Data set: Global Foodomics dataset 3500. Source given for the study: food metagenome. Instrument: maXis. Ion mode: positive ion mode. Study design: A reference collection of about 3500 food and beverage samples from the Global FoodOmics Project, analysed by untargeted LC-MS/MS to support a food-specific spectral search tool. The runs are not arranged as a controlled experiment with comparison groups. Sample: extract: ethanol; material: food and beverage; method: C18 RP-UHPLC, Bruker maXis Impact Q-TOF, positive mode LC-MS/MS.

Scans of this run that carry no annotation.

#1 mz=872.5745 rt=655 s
(203.128 3) (475.286 3) (533.329 6) (650.416 2) (707.452 2)
(872.577 100)

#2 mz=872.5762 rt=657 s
(87.045 2) (157.119 1) (200.125 1) (206.141 1) (417.248 2)
(475.289 2) (533.329 3) (591.370 3) (649.413 4) (707.454 2)
(708.469 1) (765.500 4) (823.555 1) (870.102 2) (870.603 2)
(872.577 100)

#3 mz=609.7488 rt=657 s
(117.093 3) (310.313 5) (505.339 3) (607.534 4) (609.747 100)

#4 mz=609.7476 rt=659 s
(297.291 4) (331.210 3) (380.245 3) (389.245 3) (447.292 3)
(505.332 5) (563.373 3) (607.524 3) (609.748 100)

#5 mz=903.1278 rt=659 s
(157.103 2) (175.134 1) (186.125 3) (313.198 2) (389.250 3)
(447.291 1) (505.335 2) (563.368 1) (621.420 1) (679.458 2)
(680.459 2) (737.505 2) (795.543 2) (872.587 1) (873.081 1)
(895.322 1) (900.671 1) (901.603 7) (903.126 100)

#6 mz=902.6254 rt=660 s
(99.087 2) (175.132 2) (177.120 2) (186.129 1) (244.166 2)
(389.256 3) (505.342 3) (563.377 3) (621.424 2) (679.455 3)
(795.538 2) (873.088 2) (900.723 1) (902.623 100)

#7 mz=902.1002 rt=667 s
(87.046 2) (117.093 2) (157.123 2) (203.130 1) (287.191 2)
(417.249 3) (418.245 1) (475.288 3) (476.294 2) (533.329 4)
(591.369 4) (649.419 2) (650.406 2) (707.456 2) (765.500 2)
(823.536 2) (878.596 1) (881.582 2) (899.138 2) (899.626 3)
(900.133 1) (902.101 100)

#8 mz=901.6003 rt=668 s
(87.045 3) (99.082 1) (157.118 2) (200.124 2) (417.239 2)
(475.286 2) (533.333 3) (591.372 4) (649.421 4) (650.417 1)
(707.447 2) (708.459 1) (745.630 1) (765.496 4) (823.548 2)
(879.094 2) (880.102 1) (881.589 2) (882.573 1) (899.118 2)
(899.622 3) (901.596 100)

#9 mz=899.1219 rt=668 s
(81.033 40) (87.047 32) (117.091 34) (157.122 27) (186.123 28)
(200.122 61) (229.150 76) (417.244 65) (475.288 68) (533.334 56)
(591.373 100) (592.376 32) (649.417 56) (707.461 65) (708.473 37)
(765.500 90) (823.533 36) (824.548 29) (879.594 49) (881.573 31)
(899.116 32)

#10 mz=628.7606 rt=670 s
(389.248 4) (438.789 3) (626.304 3) (628.762 100)

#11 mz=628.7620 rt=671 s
(115.967 2) (186.124 2) (331.213 2) (389.260 2) (409.771 2)
(447.300 3) (525.340 2) (563.377 3) (621.420 5) (628.760 100)

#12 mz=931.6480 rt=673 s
(157.103 2) (447.289 2) (505.342 2) (563.379 3) (621.426 3)
(679.453 2) (737.501 4) (738.515 2) (795.556 3) (931.644 100)

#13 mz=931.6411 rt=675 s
(117.092 2) (157.105 2) (157.123 2) (175.136 2) (200.121 2)
(389.255 2) (447.293 2) (533.331 2) (563.377 2) (621.427 3)
(649.417 1) (679.452 3) (707.458 2) (738.513 2) (795.542 2)
(823.530 2) (928.647 2) (929.145 2) (931.641 100)

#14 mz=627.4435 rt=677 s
(313.199 10) (389.249 8) (409.769 10) (447.296 8) (448.296 7)
(467.322 7) (542.013 9) (560.018 8) (563.389 9) (612.740 11)
(621.424 8) (624.038 100) (624.378 36) (625.040 16) (625.312 14)
(625.387 12)

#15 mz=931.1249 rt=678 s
(87.045 2) (99.084 2) (117.091 2) (157.121 2) (200.121 3)
(417.243 2) (475.283 2) (533.341 2) (591.370 2) (621.410 2)
(649.415 3) (650.412 2) (707.463 2) (737.502 2) (765.489 3)
(823.541 2) (881.594 2) (907.615 1) (928.137 2) (928.617 2)
(929.150 2) (931.122 100)

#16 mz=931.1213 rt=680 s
(87.048 1) (157.122 2) (200.123 3) (475.284 2) (533.332 2)
(591.379 2) (592.379 1) (649.415 2) (707.455 3) (765.517 1)
(823.531 1) (824.549 1) (881.584 3) (928.640 2) (929.172 1)
(931.121 100)

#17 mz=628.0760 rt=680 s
(447.291 9) (624.384 13) (625.031 16) (625.305 10) (625.367 12)
(626.294 9) (628.074 100)

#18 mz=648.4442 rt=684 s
(447.294 2) (648.442 100)

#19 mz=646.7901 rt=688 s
(175.128 38) (371.245 49) (380.250 39) (389.253 96) (409.270 44)
(438.292 36) (438.799 43) (447.290 100) (467.306 51) (496.333 36)
(505.339 51) (563.382 48) (621.422 79) (632.090 70) (632.427 43)

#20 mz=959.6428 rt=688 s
(533.339 4) (649.406 3) (650.419 2) (707.466 3) (765.489 3)
(957.668 3) (959.638 100)

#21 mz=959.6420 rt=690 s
(157.102 2) (417.242 2) (475.288 3) (621.422 2) (649.411 3)
(737.517 2) (765.499 2) (795.547 2) (957.160 3) (957.672 3)
(959.642 100)

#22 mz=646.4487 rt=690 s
(175.133 71) (186.126 51) (313.202 95) (389.256 66) (409.271 60)
(438.783 49) (447.294 83) (467.312 90) (467.796 55) (496.336 89)
(563.383 88) (621.416 55) (632.088 100) (632.425 75) (632.751 65)
(633.086 61)

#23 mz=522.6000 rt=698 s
(520.585 7) (522.599 100)

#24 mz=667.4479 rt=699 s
(447.299 2) (496.332 3) (505.336 4) (563.376 3) (652.105 3)
(667.452 100)

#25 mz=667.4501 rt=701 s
(371.237 2) (409.273 2) (438.291 3) (447.294 2) (475.290 2)
(621.430 2) (651.444 3) (651.760 3) (652.119 2) (665.562 2)
(667.451 100)

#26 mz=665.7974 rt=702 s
(117.092 54) (365.228 33) (380.248 49) (467.306 42) (525.358 40)
(533.344 43) (591.374 40) (646.935 38) (651.431 100) (651.771 77)
(652.112 39) (652.442 47)

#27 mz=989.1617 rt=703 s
(649.409 3) (707.461 2) (881.580 2) (986.686 3) (989.163 100)

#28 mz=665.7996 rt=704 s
(117.090 49) (175.132 41) (186.127 76) (342.219 44) (371.247 59)
(380.748 56) (409.272 54) (447.296 61) (481.318 47) (496.833 45)
(651.436 99) (651.777 100) (652.098 44) (662.465 58) (663.367 45)
(663.471 87) (663.523 52)

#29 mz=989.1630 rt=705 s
(533.338 3) (986.197 4) (987.183 3) (989.162 100)

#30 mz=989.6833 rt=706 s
(707.463 5) (989.677 100)

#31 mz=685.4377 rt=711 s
(685.437 100)

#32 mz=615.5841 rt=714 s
(615.474 2) (615.582 100)

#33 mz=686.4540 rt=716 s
(423.260 2) (447.302 2) (533.334 2) (670.779 4) (671.123 5)
(671.452 3) (671.788 3) (672.131 2) (684.427 2) (686.452 100)

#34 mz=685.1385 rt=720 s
(157.102 27) (389.249 29) (559.520 100) (560.522 26) (670.776 65)
(671.111 56) (671.473 29) (679.456 54) (683.438 30)

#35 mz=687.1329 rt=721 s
(215.148 2) (389.254 2) (409.264 2) (423.266 1) (438.287 2)
(447.303 2) (554.370 1) (559.510 4) (563.383 2) (568.362 2)
(670.782 4) (671.107 2) (671.452 2) (685.436 14) (685.602 1)
(687.135 100)

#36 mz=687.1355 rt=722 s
(409.268 2) (559.522 1) (563.382 1) (622.428 1) (671.123 2)
(685.438 16) (687.136 100)

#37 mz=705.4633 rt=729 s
(686.812 11) (687.146 9) (690.127 6) (690.464 7) (705.468 100)

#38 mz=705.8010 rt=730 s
(423.262 4) (686.796 4) (687.138 4) (690.136 8) (690.468 3)
(690.801 5) (705.801 100)

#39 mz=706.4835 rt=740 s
(621.420 2) (706.483 100)

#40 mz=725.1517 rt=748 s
(149.000 7) (533.333 4) (685.438 11) (686.433 6) (706.156 5)
(706.482 7) (706.822 10) (709.486 4) (709.814 6) (725.149 100)

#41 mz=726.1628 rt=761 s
(685.433 19) (686.438 17) (723.476 7) (724.490 8) (726.165 100)

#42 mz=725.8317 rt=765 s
(467.315 4) (467.816 4) (685.433 9) (686.444 4) (704.472 3)
(723.495 3) (723.601 3) (725.834 100)

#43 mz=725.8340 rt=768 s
(148.996 3) (409.269 2) (467.310 3) (685.436 5) (686.442 3)
(723.482 5) (725.831 100)

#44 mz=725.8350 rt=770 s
(685.441 7) (686.443 3) (725.831 100)

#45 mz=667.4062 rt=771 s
(135.002 7) (667.407 100)
